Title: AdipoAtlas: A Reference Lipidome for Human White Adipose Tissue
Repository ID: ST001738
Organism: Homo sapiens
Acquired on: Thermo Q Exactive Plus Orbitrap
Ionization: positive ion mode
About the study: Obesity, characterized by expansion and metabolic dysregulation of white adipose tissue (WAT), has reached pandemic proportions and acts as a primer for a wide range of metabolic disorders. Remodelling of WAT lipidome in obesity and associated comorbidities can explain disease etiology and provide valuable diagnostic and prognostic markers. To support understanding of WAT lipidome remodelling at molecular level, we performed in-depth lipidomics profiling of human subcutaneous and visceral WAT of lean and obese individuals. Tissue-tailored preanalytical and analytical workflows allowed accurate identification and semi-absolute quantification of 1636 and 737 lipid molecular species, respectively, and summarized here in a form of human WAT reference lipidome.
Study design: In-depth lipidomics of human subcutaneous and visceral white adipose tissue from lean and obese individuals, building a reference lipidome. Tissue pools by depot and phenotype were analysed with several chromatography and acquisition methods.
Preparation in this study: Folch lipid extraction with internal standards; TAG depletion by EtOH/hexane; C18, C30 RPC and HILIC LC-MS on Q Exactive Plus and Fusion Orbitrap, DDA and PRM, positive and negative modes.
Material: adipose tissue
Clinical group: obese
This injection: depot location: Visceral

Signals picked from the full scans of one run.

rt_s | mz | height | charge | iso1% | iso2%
1799 | 141.000 | 9.4e6 | - | - | -
1799 | 146.980 | 4.9e6 | - | - | -
1799 | 144.982 | 1.1e7 | - | - | -
1800 | 103.956 | 2.7e6 | - | - | -
1801 | 149.023 | 3.5e6 | - | - | -
1801 | 100.076 | 4.8e6 | - | - | -
1802 | 226.952 | 4.7e6 | - | - | -
1802 | 141.000 | 8.3e6 | - | - | -
1802 | 146.980 | 5.0e6 | - | - | -
1803 | 103.956 | 2.4e6 | - | - | -
1805 | 177.055 | 2.3e6 | - | - | -
1806 | 158.027 | 2.7e7 | - | - | -
1807 | 214.095 | 2.5e6 | 1 | 10 | -
1807 | 212.074 | 2.4e6 | - | - | -
1808 | 214.084 | 2.7e6 | - | - | -
1808 | 149.023 | 3.2e6 | - | - | -
1809 | 177.055 | 2.1e6 | - | - | -
1809 | 158.027 | 3.0e7 | - | - | -
1809 | 141.000 | 9.3e6 | - | - | -
1810 | 144.982 | 1.1e7 | - | - | -
1810 | 146.980 | 5.2e6 | - | - | -
1810 | 149.023 | 2.7e6 | - | - | -
1811 | 159.011 | 3.0e6 | - | - | -
1812 | 226.952 | 5.0e6 | - | - | -
1812 | 103.956 | 2.7e6 | - | - | -
1813 | 100.076 | 4.6e6 | - | - | -
1817 | 158.027 | 2.9e7 | - | - | -
1817 | 214.095 | 2.4e6 | - | - | -
1817 | 103.956 | 2.9e6 | - | - | -
1820 | 149.023 | 3.2e6 | - | - | -
1821 | 158.027 | 2.9e7 | - | - | -
1822 | 144.982 | 1.1e7 | - | - | -
1822 | 100.076 | 4.7e6 | - | - | -
1822 | 159.011 | 2.8e6 | - | - | -
1823 | 214.085 | 2.5e6 | - | - | -
1824 | 214.085 | 2.8e6 | - | - | -
1824 | 103.956 | 2.4e6 | - | - | -
1825 | 141.000 | 9.2e6 | - | - | -
1825 | 146.980 | 5.0e6 | - | - | -
1825 | 177.055 | 2.0e6 | - | - | -
1827 | 158.027 | 3.1e7 | - | - | -
1827 | 965.850 | 3.1e6 | 1 | 68 | -
1828 | 961.898 | 3.3e6 | - | - | -
1828 | 981.824 | 2.4e6 | - | - | -
1828 | 1007.840 | 2.3e6 | - | - | -
1828 | 986.911 | 3.7e6 | 1 | 80 | 28
1829 | 226.951 | 4.9e6 | - | - | -
1829 | 991.866 | 2.6e6 | - | - | -
1829 | 144.982 | 1.1e7 | - | - | -
1829 | 960.895 | 4.6e6 | - | - | -
1831 | 141.000 | 8.9e6 | - | - | -
1832 | 159.011 | 2.5e6 | - | - | -
1833 | 158.027 | 3.0e7 | - | - | -
1833 | 214.095 | 2.3e6 | 1 | 10 | -
1835 | 146.980 | 5.2e6 | - | - | -
1835 | 103.956 | 2.6e6 | - | - | -
1836 | 158.027 | 3.0e7 | - | - | -
1836 | 908.864 | 3.5e6 | 1 | 55 | 21
1838 | 102.128 | 1.1e8 | 1 | 7 | -
1839 | 141.000 | 9.0e6 | - | - | -
1839 | 100.076 | 4.8e6 | - | - | -
1839 | 939.835 | 3.3e6 | - | - | -
1840 | 934.879 | 5.8e6 | 1 | 60 | -
1840 | 149.023 | 3.1e6 | - | - | -
1841 | 144.982 | 1.1e7 | - | - | -
1841 | 226.951 | 4.7e6 | - | - | -
1841 | 214.084 | 2.8e6 | - | - | -
1841 | 955.809 | 3.0e6 | 1 | 58 | -
1842 | 159.011 | 2.6e6 | - | - | -
1842 | 940.838 | 2.2e6 | - | - | -
1842 | 214.095 | 2.2e6 | - | - | -
1844 | 158.027 | 3.0e7 | - | - | -
1844 | 146.980 | 5.1e6 | - | - | -
1845 | 149.023 | 3.2e6 | - | - | -
1846 | 158.027 | 3.1e7 | 1 | 7 | -
1847 | 226.951 | 4.7e6 | - | - | -
1847 | 159.011 | 2.2e6 | - | - | -
1848 | 215.089 | 2.9e6 | - | - | -
1849 | 146.980 | 5.0e6 | - | - | -
1849 | 149.023 | 3.1e6 | - | - | -
1850 | 158.027 | 2.9e7 | - | - | -
1850 | 100.076 | 5.1e6 | - | - | -
1854 | 214.085 | 2.8e6 | - | - | -
1854 | 214.095 | 2.3e6 | - | - | -
1856 | 100.076 | 5.1e6 | - | - | -
1857 | 146.980 | 5.0e6 | - | - | -
1859 | 226.951 | 4.7e6 | - | - | -
1859 | 159.011 | 2.7e6 | - | - | -
1860 | 158.027 | 2.9e7 | - | - | -
1861 | 102.128 | 1.1e8 | 1 | 0 | -
1861 | 214.095 | 2.4e6 | - | - | -
1862 | 146.980 | 5.3e6 | - | - | -
1862 | 158.027 | 3.0e7 | - | - | -
1864 | 149.023 | 3.0e6 | - | - | -
1865 | 226.951 | 4.7e6 | - | - | -
1865 | 177.055 | 2.2e6 | - | - | -
1866 | 146.980 | 5.6e6 | - | - | -
1867 | 144.982 | 1.1e7 | - | - | -
1867 | 226.951 | 4.7e6 | - | - | -
1871 | 158.027 | 2.9e7 | - | - | -
1872 | 102.128 | 1.1e8 | - | - | -
1872 | 214.084 | 2.7e6 | - | - | -
1874 | 226.951 | 4.9e6 | - | - | -
1874 | 149.023 | 3.1e6 | - | - | -
1874 | 103.956 | 2.8e6 | - | - | -
1875 | 215.089 | 2.9e6 | - | - | -
1876 | 159.011 | 2.8e6 | - | - | -
1877 | 214.085 | 2.7e6 | - | - | -
1878 | 158.027 | 3.0e7 | - | - | -
1878 | 103.956 | 2.7e6 | - | - | -
1878 | 214.095 | 2.6e6 | - | - | -
1879 | 144.982 | 1.1e7 | - | - | -
1879 | 214.095 | 2.4e6 | - | - | -
1880 | 158.027 | 2.9e7 | - | - | -
1880 | 226.951 | 4.7e6 | - | - | -
1882 | 103.132 | 7.9e6 | - | - | -
1882 | 214.084 | 3.0e6 | - | - | -
1882 | 159.011 | 2.5e6 | - | - | -
1883 | 149.023 | 3.1e6 | - | - | -
1883 | 159.011 | 2.7e6 | - | - | -
1884 | 102.128 | 1.1e8 | - | - | -
1884 | 144.982 | 1.2e7 | - | - | -
1884 | 141.000 | 8.5e6 | - | - | -
1885 | 146.980 | 5.4e6 | - | - | -
1885 | 103.956 | 2.6e6 | - | - | -
1885 | 177.055 | 2.1e6 | - | - | -
1887 | 141.000 | 8.7e6 | - | - | -
1887 | 100.076 | 4.9e6 | - | - | -
1887 | 159.030 | 2.2e6 | - | - | -
1887 | 279.159 | 2.1e6 | - | - | -
1887 | 159.011 | 2.4e6 | - | - | -
1890 | 214.085 | 2.6e6 | - | - | -
1890 | 149.023 | 3.2e6 | - | - | -
1891 | 141.000 | 8.7e6 | - | - | -
1891 | 103.956 | 2.9e6 | - | - | -
1891 | 226.951 | 5.1e6 | - | - | -
1892 | 144.982 | 1.2e7 | - | - | -
1892 | 146.980 | 5.5e6 | - | - | -
1893 | 100.076 | 4.8e6 | - | - | -
1894 | 158.027 | 2.8e7 | - | - | -
1894 | 214.095 | 2.3e6 | - | - | -
1894 | 159.011 | 3.0e6 | - | - | -
1896 | 149.023 | 3.3e6 | - | - | -
1897 | 177.055 | 2.3e6 | - | - | -
1898 | 144.982 | 1.1e7 | - | - | -
1898 | 100.076 | 4.9e6 | - | - | -
1898 | 103.956 | 2.7e6 | - | - | -
1899 | 103.132 | 8.3e6 | - | - | -
1899 | 141.000 | 8.8e6 | - | - | -
1899 | 215.089 | 2.9e6 | - | - | -
1900 | 214.095 | 2.5e6 | - | - | -
1901 | 214.085 | 2.7e6 | - | - | -
1902 | 226.951 | 4.6e6 | - | - | -
1902 | 214.095 | 2.3e6 | - | - | -
1903 | 144.982 | 1.1e7 | - | - | -
1903 | 149.023 | 3.2e6 | - | - | -
1903 | 100.076 | 4.3e6 | - | - | -
1905 | 103.956 | 2.5e6 | - | - | -
1906 | 141.000 | 8.8e6 | - | - | -
1906 | 149.023 | 3.1e6 | - | - | -
1906 | 158.027 | 2.9e7 | - | - | -
1906 | 100.076 | 4.7e6 | - | - | -
1908 | 103.956 | 2.9e6 | - | - | -
1909 | 149.023 | 3.3e6 | - | - | -
1911 | 141.000 | 9.4e6 | - | - | -
1911 | 214.085 | 3.0e6 | - | - | -
1912 | 158.027 | 3.0e7 | 1 | 7 | 5
1912 | 144.982 | 1.2e7 | - | - | -
1913 | 146.980 | 5.5e6 | - | - | -
1913 | 226.951 | 4.9e6 | - | - | -
1913 | 159.011 | 2.2e6 | - | - | -
1913 | 102.128 | 1.1e8 | - | - | -
1913 | 100.076 | 5.1e6 | - | - | -
1913 | 214.084 | 2.7e6 | - | - | -
1914 | 149.023 | 3.1e6 | - | - | -
1914 | 103.956 | 2.9e6 | - | - | -
1914 | 214.095 | 2.6e6 | - | - | -
1915 | 214.084 | 2.8e6 | - | - | -
1917 | 159.011 | 2.9e6 | - | - | -
1918 | 141.000 | 9.2e6 | - | - | -
1918 | 149.023 | 3.4e6 | - | - | -
1918 | 214.095 | 2.3e6 | 1 | 12 | -
1919 | 146.980 | 5.9e6 | - | - | -
1919 | 226.951 | 4.9e6 | - | - | -
1919 | 214.085 | 2.4e6 | - | - | -
1919 | 214.085 | 3.2e6 | - | - | -
1919 | 159.011 | 2.4e6 | - | - | -
1920 | 158.027 | 3.0e7 | - | - | -
1920 | 214.084 | 2.6e6 | - | - | -
1923 | 159.011 | 2.5e6 | - | - | -
1928 | 149.023 | 3.6e6 | - | - | -
1928 | 177.055 | 2.1e6 | - | - | -
1929 | 226.951 | 4.8e6 | - | - | -
1930 | 159.011 | 2.9e6 | - | - | -
1930 | 144.982 | 1.2e7 | - | - | -
1930 | 214.095 | 2.2e6 | - | - | -
1931 | 146.980 | 5.5e6 | - | - | -
1931 | 103.956 | 3.0e6 | - | - | -
1932 | 141.000 | 9.0e6 | 1 | 8 | -
1932 | 214.095 | 2.3e6 | 1 | 11 | -
1933 | 226.951 | 4.7e6 | - | - | -
1933 | 158.027 | 3.0e7 | 1 | 7 | 5
1933 | 149.023 | 3.4e6 | - | - | -
1936 | 226.951 | 5.0e6 | - | - | -
1937 | 144.982 | 1.2e7 | - | - | -
1937 | 159.011 | 2.5e6 | - | - | -
1938 | 214.084 | 3.0e6 | - | - | -
1938 | 149.023 | 3.3e6 | - | - | -
1939 | 159.011 | 2.6e6 | - | - | -
1940 | 214.095 | 2.8e6 | - | - | -
1941 | 158.027 | 3.0e7 | - | - | -
1941 | 226.951 | 5.1e6 | - | - | -
1942 | 146.980 | 5.7e6 | - | - | -
1942 | 103.956 | 3.2e6 | - | - | -
1942 | 159.030 | 2.0e6 | - | - | -
1943 | 141.000 | 9.3e6 | - | - | -
1947 | 100.076 | 4.8e6 | - | - | -
1948 | 158.027 | 3.0e7 | 1 | 7 | 5
1948 | 144.982 | 1.2e7 | - | - | -
1948 | 214.085 | 2.8e6 | - | - | -
1949 | 141.000 | 8.5e6 | - | - | -
1950 | 146.980 | 5.6e6 | - | - | -
1951 | 214.095 | 2.5e6 | - | - | -
1951 | 226.951 | 4.8e6 | - | - | -
1952 | 158.027 | 2.9e7 | - | - | -
1952 | 141.000 | 8.7e6 | - | - | -
1953 | 226.951 | 4.5e6 | - | - | -
1954 | 146.980 | 5.4e6 | - | - | -
1954 | 214.085 | 2.5e6 | - | - | -
1954 | 214.095 | 2.1e6 | - | - | -
1956 | 149.023 | 3.3e6 | - | - | -
1957 | 214.085 | 2.5e6 | - | - | -
1958 | 103.956 | 2.8e6 | - | - | -
1959 | 159.011 | 2.8e6 | - | - | -
1960 | 214.084 | 2.4e6 | - | - | -
1962 | 158.027 | 3.1e7 | 1 | 7 | -
1962 | 144.982 | 1.2e7 | - | - | -
1962 | 103.956 | 3.0e6 | - | - | -
1963 | 226.951 | 4.7e6 | - | - | -
1963 | 177.055 | 2.2e6 | - | - | -
1965 | 159.011 | 2.7e6 | - | - | -
1966 | 149.023 | 3.1e6 | - | - | -
1966 | 141.000 | 9.3e6 | - | - | -
1967 | 158.027 | 3.0e7 | - | - | -
1967 | 212.074 | 2.7e6 | - | - | -
1968 | 146.980 | 5.5e6 | - | - | -
1969 | 214.095 | 2.4e6 | - | - | -
1969 | 159.011 | 2.5e6 | - | - | -
1970 | 149.023 | 3.2e6 | - | - | -
1970 | 1194.042 | 2.8e6 | 1 | 74 | 31
1974 | 158.027 | 2.9e7 | - | - | -
1974 | 141.000 | 9.1e6 | - | - | -
1975 | 144.982 | 1.2e7 | - | - | -
1976 | 100.076 | 4.8e6 | - | - | -
1976 | 214.095 | 2.4e6 | - | - | -
1976 | 146.980 | 5.7e6 | - | - | -
1976 | 226.951 | 4.4e6 | - | - | -
1976 | 103.956 | 2.9e6 | - | - | -
1977 | 141.000 | 9.2e6 | - | - | -
1977 | 149.023 | 3.1e6 | - | - | -
1978 | 159.011 | 2.4e6 | - | - | -
1979 | 158.027 | 3.1e7 | - | - | -
1979 | 144.982 | 1.1e7 | - | - | -
1979 | 214.085 | 2.4e6 | - | - | -
1980 | 149.023 | 3.2e6 | - | - | -
1982 | 158.027 | 3.0e7 | - | - | -
1982 | 141.000 | 9.4e6 | - | - | -
1982 | 226.951 | 4.4e6 | - | - | -
1983 | 102.128 | 1.1e8 | - | - | -
1983 | 149.023 | 3.1e6 | - | - | -
1985 | 158.027 | 2.9e7 | 1 | 7 | 5
1986 | 144.982 | 1.3e7 | - | - | -
1986 | 159.011 | 2.3e6 | - | - | -
1988 | 146.980 | 5.9e6 | - | - | -
1988 | 103.956 | 3.2e6 | 1 | 4 | -
1989 | 144.982 | 1.3e7 | - | - | -
1989 | 141.000 | 8.9e6 | - | - | -
1989 | 214.084 | 2.9e6 | - | - | -
1992 | 158.027 | 2.8e7 | - | - | -
1992 | 141.000 | 8.6e6 | - | - | -
1992 | 226.951 | 4.6e6 | - | - | -
1992 | 159.011 | 2.9e6 | - | - | -
1993 | 214.084 | 2.4e6 | - | - | -
1994 | 146.980 | 5.6e6 | - | - | -
1994 | 149.023 | 3.4e6 | - | - | -
1996 | 158.027 | 2.9e7 | - | - | -
1997 | 214.085 | 2.1e6 | - | - | -
1998 | 159.011 | 2.4e6 | - | - | -
1999 | 226.951 | 4.7e6 | - | - | -
2000 | 214.095 | 2.3e6 | 1 | 4 | 6
2000 | 146.980 | 5.8e6 | - | - | -
2001 | 214.094 | 2.0e6 | - | - | -
2001 | 149.023 | 3.1e6 | - | - | -
2002 | 158.027 | 2.8e7 | - | - | -
2002 | 159.011 | 2.3e6 | - | - | -
2003 | 177.055 | 2.1e6 | - | - | -
2003 | 141.000 | 8.8e6 | - | - | -
2004 | 158.027 | 2.9e7 | - | - | -
2004 | 103.956 | 3.1e6 | - | - | -
2004 | 214.095 | 2.6e6 | - | - | -
2005 | 214.084 | 2.8e6 | - | - | -
2005 | 159.011 | 2.3e6 | - | - | -
2006 | 144.982 | 1.2e7 | - | - | -
2007 | 146.980 | 5.8e6 | - | - | -
2008 | 103.956 | 3.3e6 | - | - | -
2008 | 214.095 | 2.4e6 | - | - | -
2011 | 159.011 | 2.3e6 | - | - | -
2012 | 158.027 | 3.2e7 | - | - | -
2012 | 141.000 | 9.3e6 | 1 | 7 | -
2012 | 146.980 | 5.9e6 | - | - | -
2012 | 215.089 | 3.1e6 | - | - | -
2014 | 159.011 | 2.6e6 | - | - | -
2014 | 214.084 | 2.6e6 | - | - | -
2014 | 146.980 | 6.0e6 | - | - | -
2015 | 149.023 | 3.4e6 | - | - | -
2015 | 144.982 | 1.3e7 | - | - | -
2016 | 149.023 | 3.1e6 | - | - | -
2016 | 214.095 | 2.3e6 | 1 | 12 | 9
2017 | 159.011 | 3.0e6 | - | - | -
2019 | 102.128 | 1.1e8 | 1 | 0 | -
2019 | 103.956 | 2.9e6 | - | - | -
2019 | 100.076 | 4.6e6 | - | - | -
2020 | 149.023 | 3.5e6 | - | - | -
2020 | 146.980 | 5.9e6 | - | - | -
2020 | 252.046 | 2.9e6 | - | - | -
2021 | 158.027 | 3.0e7 | - | - | -
2021 | 103.956 | 2.9e6 | - | - | -
2022 | 144.982 | 1.3e7 | - | - | -
2023 | 141.000 | 8.8e6 | - | - | -
2024 | 141.000 | 8.9e6 | - | - | -
2024 | 149.023 | 3.3e6 | - | - | -
2024 | 103.956 | 3.0e6 | - | - | -
2025 | 226.951 | 5.1e6 | - | - | -
2027 | 158.027 | 2.9e7 | 1 | 0 | -
2027 | 159.011 | 2.7e6 | - | - | -
2030 | 159.011 | 2.5e6 | - | - | -
2030 | 103.956 | 3.0e6 | 1 | 3 | -
2031 | 158.027 | 2.8e7 | - | - | -
2031 | 149.023 | 3.2e6 | - | - | -
2031 | 214.084 | 2.5e6 | - | - | -
2031 | 144.982 | 1.2e7 | - | - | -
2031 | 146.980 | 5.8e6 | - | - | -
2032 | 177.055 | 2.1e6 | - | - | -
2033 | 158.027 | 2.8e7 | 1 | 7 | -
2034 | 214.085 | 2.3e6 | - | - | -
2035 | 103.956 | 3.4e6 | - | - | -
2035 | 146.980 | 5.8e6 | - | - | -
2035 | 159.011 | 2.8e6 | - | - | -
2037 | 214.084 | 2.5e6 | - | - | -
2038 | 103.956 | 3.2e6 | - | - | -
2038 | 214.095 | 2.7e6 | 1 | 8 | -
2039 | 146.980 | 5.9e6 | - | - | -
2039 | 159.011 | 2.3e6 | 1 | 10 | -
2039 | 226.951 | 4.8e6 | - | - | -
2041 | 100.076 | 5.2e6 | - | - | -
2041 | 159.011 | 2.7e6 | 1 | 9 | -
2042 | 145.017 | 2.1e6 | - | - | -
2043 | 149.023 | 3.2e6 | - | - | -
2044 | 141.000 | 9.3e6 | - | - | -
2045 | 158.027 | 2.9e7 | - | - | -
2045 | 103.956 | 3.3e6 | - | - | -
2045 | 214.084 | 2.7e6 | - | - | -
2046 | 144.982 | 1.4e7 | - | - | -
2046 | 146.980 | 6.1e6 | - | - | -
2046 | 177.055 | 2.3e6 | - | - | -
2047 | 149.023 | 3.3e6 | - | - | -
2048 | 100.076 | 4.6e6 | - | - | -
2048 | 158.027 | 2.8e7 | - | - | -
2050 | 100.076 | 4.7e6 | - | - | -
2051 | 144.982 | 1.4e7 | - | - | -
2052 | 103.956 | 3.3e6 | - | - | -
2053 | 149.023 | 3.4e6 | - | - | -
2056 | 158.027 | 3.0e7 | - | - | -
2056 | 214.084 | 2.7e6 | - | - | -
2057 | 214.095 | 2.5e6 | 1 | 10 | -
2058 | 100.076 | 4.8e6 | - | - | -
2059 | 159.011 | 2.7e6 | - | - | -
2059 | 145.017 | 2.1e6 | - | - | -
2060 | 214.095 | 2.3e6 | - | - | -
2061 | 214.085 | 2.5e6 | - | - | -
2062 | 158.027 | 3.0e7 | - | - | -
2063 | 226.951 | 4.8e6 | - | - | -
2065 | 141.000 | 9.4e6 | - | - | -
2065 | 103.956 | 3.4e6 | - | - | -
2065 | 159.030 | 2.2e6 | - | - | -
2066 | 214.084 | 2.5e6 | - | - | -
2069 | 149.023 | 3.4e6 | - | - | -
2069 | 158.027 | 2.9e7 | - | - | -
2070 | 103.956 | 3.2e6 | - | - | -
2071 | 144.982 | 1.3e7 | - | - | -
2072 | 158.027 | 3.1e7 | - | - | -
2072 | 214.095 | 2.8e6 | - | - | -
2073 | 226.951 | 5.1e6 | - | - | -
2073 | 100.076 | 4.6e6 | - | - | -
2076 | 149.023 | 3.1e6 | - | - | -
2076 | 214.094 | 2.5e6 | - | - | -
2077 | 214.084 | 2.4e6 | - | - | -
2078 | 146.980 | 6.7e6 | - | - | -
2078 | 141.000 | 9.2e6 | - | - | -
2078 | 103.956 | 3.4e6 | 1 | 3 | 48
